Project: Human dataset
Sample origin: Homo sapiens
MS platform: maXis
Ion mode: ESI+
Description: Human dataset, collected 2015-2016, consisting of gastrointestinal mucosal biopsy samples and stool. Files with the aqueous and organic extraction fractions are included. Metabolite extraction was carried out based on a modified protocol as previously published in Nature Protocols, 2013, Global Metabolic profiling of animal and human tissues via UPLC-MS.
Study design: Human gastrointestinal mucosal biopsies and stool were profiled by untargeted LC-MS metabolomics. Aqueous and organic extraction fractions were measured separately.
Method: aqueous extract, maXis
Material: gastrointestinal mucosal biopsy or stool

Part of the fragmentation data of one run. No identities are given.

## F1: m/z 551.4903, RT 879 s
140.0414:4 173.0980:4 244.9949:4 305.8724:3 311.2518:4 343.1990:4 355.2777:5 356.2799:3 386.1698:4 396.3571:4 501.4702:3 504.2740:4 525.3169:3 551.4875:100

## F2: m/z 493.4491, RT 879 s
158.9578:13 162.0452:5 210.0772:5 214.0748:5 227.0119:5 274.0930:7 288.1497:6 313.2060:5 313.2731:5 341.1803:5 427.3079:6 491.2890:25 491.4130:5 493.4504:100

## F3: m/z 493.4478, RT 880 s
104.0046:8 116.0581:9 151.0586:7 158.9622:7 209.0754:7 242.8369:11 271.1288:8 288.1475:8 358.1765:10 373.2057:9 447.2158:7 490.4228:10 491.2833:26 493.4478:100

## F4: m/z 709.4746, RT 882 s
199.1870:42 429.2424:56 495.2253:51 496.2198:43 551.2809:87 608.3391:56 663.4008:62 664.3980:48 675.4265:59 690.3964:47 706.0919:43 706.4211:100 706.7537:76 706.9388:56

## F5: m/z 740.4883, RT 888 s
117.0835:5 148.9718:6 243.1197:5 331.1785:8 379.1839:5 380.0088:5 614.7329:6 677.2598:5 683.7362:5 688.4325:5 720.9077:7 726.4742:5 731.7825:5 740.4888:100

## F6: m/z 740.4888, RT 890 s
117.0926:6 232.1200:7 373.2037:6 470.0614:6 552.3748:6 670.9522:7 689.5010:6 693.4264:6 694.3793:7 697.4836:6 716.1272:6 721.0933:6 729.3207:6 740.4879:100

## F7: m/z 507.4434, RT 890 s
158.9568:13 176.0565:11 229.0985:10 268.2453:15 268.2823:10 327.2071:29 372.2098:10 373.2109:14 461.2810:9 504.4244:13 505.3023:27 505.3359:19 505.4295:12 507.4412:100

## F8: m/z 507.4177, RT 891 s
159.9827:10 255.0345:10 302.1507:12 305.1050:10 327.1928:18 343.1754:13 346.2053:10 371.1522:9 373.0233:12 411.1744:10 504.3927:14 505.2744:13 505.3905:14 507.4178:100

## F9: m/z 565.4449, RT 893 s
123.0265:13 158.9452:39 159.9437:12 212.2199:13 226.9225:36 322.2628:22 326.1710:13 427.0771:14 441.7421:14 474.3135:13 530.2518:16 562.7799:13 563.3077:30 565.4478:100

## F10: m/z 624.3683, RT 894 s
287.9129:3 289.9746:3 311.9138:4 351.9308:5 455.9324:4 475.9345:4 477.9319:6 539.9417:17 540.9471:5 557.9473:8 621.9551:100 622.0800:4 622.3513:4 624.3741:15

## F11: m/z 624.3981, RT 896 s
125.9810:5 351.9346:5 354.9093:4 393.9356:6 415.9354:7 455.9533:7 457.9542:5 475.9505:8 477.9486:15 539.9619:18 557.9705:6 621.9790:100 622.0724:7 624.3976:16

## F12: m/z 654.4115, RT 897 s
254.2346:42 309.7145:33 313.1662:35 315.1602:51 342.9981:36 373.1957:33 442.2939:42 461.2455:35 472.2759:34 590.0251:38 652.0585:33 652.4019:51 652.7168:55 654.4182:100

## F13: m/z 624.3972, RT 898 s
185.9373:3 289.9192:6 331.9261:5 351.9322:3 373.9464:4 393.9387:9 455.9532:3 475.9496:6 477.9507:10 539.9647:11 557.9750:4 621.9811:100 622.0677:4 624.4016:8

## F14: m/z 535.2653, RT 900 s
64.8924:19 240.2047:32 242.2214:19 255.2454:19 268.2283:28 269.0374:19 269.2341:19 296.2616:49 298.2776:27 299.1558:20 532.4214:27 533.2568:20 533.3035:19 535.2641:100

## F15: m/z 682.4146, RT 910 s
158.9471:14 177.0892:13 255.0311:17 313.1800:15 315.2552:13 409.7274:18 418.2446:13 635.7020:17 655.9064:14 659.6788:14 660.3580:14 666.5838:17 679.3837:22 682.4179:100

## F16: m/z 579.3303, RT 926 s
107.9673:12 140.0799:14 151.0939:12 221.1094:12 227.0904:13 258.8859:12 327.2125:17 341.1696:11 373.2048:10 414.9843:11 442.1985:11 574.6229:16 577.3906:13 579.3290:100

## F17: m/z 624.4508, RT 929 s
228.8271:5 287.9510:8 289.9412:5 290.9296:5 393.9789:10 455.9902:6 479.6857:5 540.0083:10 541.0105:7 558.0142:6 615.1403:6 621.8040:6 622.0316:100 624.4500:17

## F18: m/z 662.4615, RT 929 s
159.1372:63 257.2473:66 301.2219:61 350.2251:66 426.2302:69 519.2198:66 532.3467:100 633.4219:63 638.4498:68 638.7712:61 639.4245:67 645.9352:78 659.1220:73 660.4708:74

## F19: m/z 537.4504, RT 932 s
140.0331:9 151.1355:9 185.1020:10 296.2741:9 343.2029:10 363.7549:8 365.9228:9 488.1844:9 525.1169:9 534.3399:11 534.9696:14 535.2872:40 535.4320:10 537.4483:100

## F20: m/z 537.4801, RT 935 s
140.0429:11 151.0946:11 200.9492:10 225.0389:12 238.1512:11 240.2262:10 241.2348:12 243.9873:12 298.2717:11 301.2038:15 483.2816:11 535.3168:52 535.3934:11 537.4789:100

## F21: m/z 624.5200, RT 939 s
148.0194:4 212.9516:5 227.0227:4 394.0190:15 414.0317:5 456.0492:8 476.0467:8 478.0337:7 540.0672:26 548.4808:5 558.0765:12 621.4847:5 622.1026:100 624.5168:20

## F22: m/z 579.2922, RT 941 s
170.8902:34 174.0985:44 257.2249:35 274.0692:33 280.8431:32 327.1940:51 341.2502:37 345.1867:34 373.1991:52 467.3288:36 490.5122:35 508.0149:31 573.4194:31 579.2956:100

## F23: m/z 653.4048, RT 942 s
116.9851:11 133.0772:10 137.9991:11 143.0935:12 217.0600:11 232.1055:12 287.1707:10 453.3199:10 497.7629:11 512.9370:11 541.8104:11 633.3640:10 651.0897:12 653.4072:100

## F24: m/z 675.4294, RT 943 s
203.0566:17 257.2299:19 305.8532:26 373.1983:23 417.2130:24 444.7413:20 631.3521:17 648.0527:18 653.4326:18 653.7020:17 672.4010:18 672.7374:44 673.0490:28 675.4270:100

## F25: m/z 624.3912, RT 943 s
292.8984:6 329.9302:6 350.9239:5 393.9430:6 397.9325:6 455.9431:8 477.9481:14 539.9634:8 557.9714:9 600.0112:6 621.3589:7 621.9766:100 622.0850:9 624.3990:35

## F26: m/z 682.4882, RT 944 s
166.0839:16 200.2281:14 213.1174:13 287.1440:14 331.2043:14 342.6904:14 432.8484:14 454.3833:15 629.1087:14 640.8547:13 662.7829:13 663.7658:14 679.4448:15 682.4875:100

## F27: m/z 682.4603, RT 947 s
104.0026:12 117.0839:13 227.1480:14 354.9680:13 359.7363:16 459.2719:13 512.4290:13 521.0503:13 635.4007:13 642.1880:17 647.4121:18 658.7246:15 680.4431:13 682.4621:100

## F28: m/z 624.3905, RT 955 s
290.8949:8 291.9073:6 393.9376:5 419.8952:5 455.9460:10 475.9478:8 477.9547:10 539.9588:11 540.9478:7 557.9676:7 601.1145:5 621.2466:6 621.9740:100 624.3918:17

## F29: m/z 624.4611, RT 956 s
170.0573:5 175.1366:7 393.9935:8 394.9847:6 477.9975:8 540.0199:24 558.0357:11 575.4434:5 594.8207:6 600.1071:7 621.4277:6 622.0463:100 622.4283:11 624.4679:34

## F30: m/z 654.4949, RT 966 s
178.1240:32 199.2139:34 206.1651:31 213.0278:31 228.1867:36 235.1881:31 252.8888:34 363.3467:31 547.4150:32 610.4279:32 629.7972:40 652.4157:36 652.8091:82 654.4962:100

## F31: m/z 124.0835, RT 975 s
106.0611:12 107.0549:19 108.0604:11 109.0709:14 121.0848:11 122.0579:6 124.0827:100

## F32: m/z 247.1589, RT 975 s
107.0563:8 124.0832:100 125.0853:12 148.0819:47 149.0859:4 165.1079:18 189.1055:4 206.1362:3

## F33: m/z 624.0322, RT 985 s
331.9522:3 393.9702:3 415.9719:3 455.9849:3 475.9933:4 477.9882:6 540.0049:14 541.0079:3 558.0162:5 622.0295:100 624.0305:4

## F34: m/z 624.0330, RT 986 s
393.9698:2 415.9698:2 455.9857:2 475.9907:3 477.9875:4 540.0042:12 558.0157:4 622.0284:100 624.0312:3

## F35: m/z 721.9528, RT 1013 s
248.9016:19 261.0018:11 271.9363:15 290.8669:12 336.8005:12 369.7988:12 518.7401:13 624.0761:11 681.9476:20 683.9454:18 684.0116:12 701.9614:100 702.9636:20 711.9495:13

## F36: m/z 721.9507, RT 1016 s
102.0654:13 249.8798:12 408.0678:12 432.9049:14 543.6102:16 543.6750:12 568.6028:12 583.0220:12 610.6274:13 616.8964:11 681.9603:21 683.9572:12 701.9588:100 711.9661:22

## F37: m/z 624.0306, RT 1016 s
393.9689:3 455.9851:3 475.9913:2 477.9873:4 540.0037:11 558.0143:3 622.0285:100 624.0303:2

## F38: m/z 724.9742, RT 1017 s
254.8596:8 523.6865:8 582.0225:14 602.0165:11 622.0190:11 681.9603:11 682.0320:8 683.9515:11 695.9717:11 701.9595:100 702.9600:9 703.9543:48 711.9455:29 724.9794:9

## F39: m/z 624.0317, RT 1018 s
393.9688:3 455.9852:3 475.9911:3 477.9872:5 540.0042:13 558.0139:4 622.0283:100 624.0311:2

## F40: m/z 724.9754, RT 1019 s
102.0654:16 246.8591:14 331.8510:18 582.0146:19 602.0264:14 622.0284:18 681.9494:17 683.9468:27 684.9731:14 701.9572:100 702.9526:25 703.9516:77 711.9585:44 721.9547:15

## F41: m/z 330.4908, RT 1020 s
172.8608:71 190.8722:80 191.8761:16 200.8661:29 202.8703:20 208.8816:100 209.8860:17 218.8648:21 226.8936:47 236.8761:18 246.8618:42 254.8907:21 264.8698:35 282.8836:17

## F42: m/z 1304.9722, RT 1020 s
602.5983:3 622.0299:5 681.9571:3 683.9542:6 685.9487:6 701.9590:100 702.0511:4 702.9615:13 703.9573:37 704.9689:4 706.1052:3 711.9553:13 713.9531:5 1304.9757:4
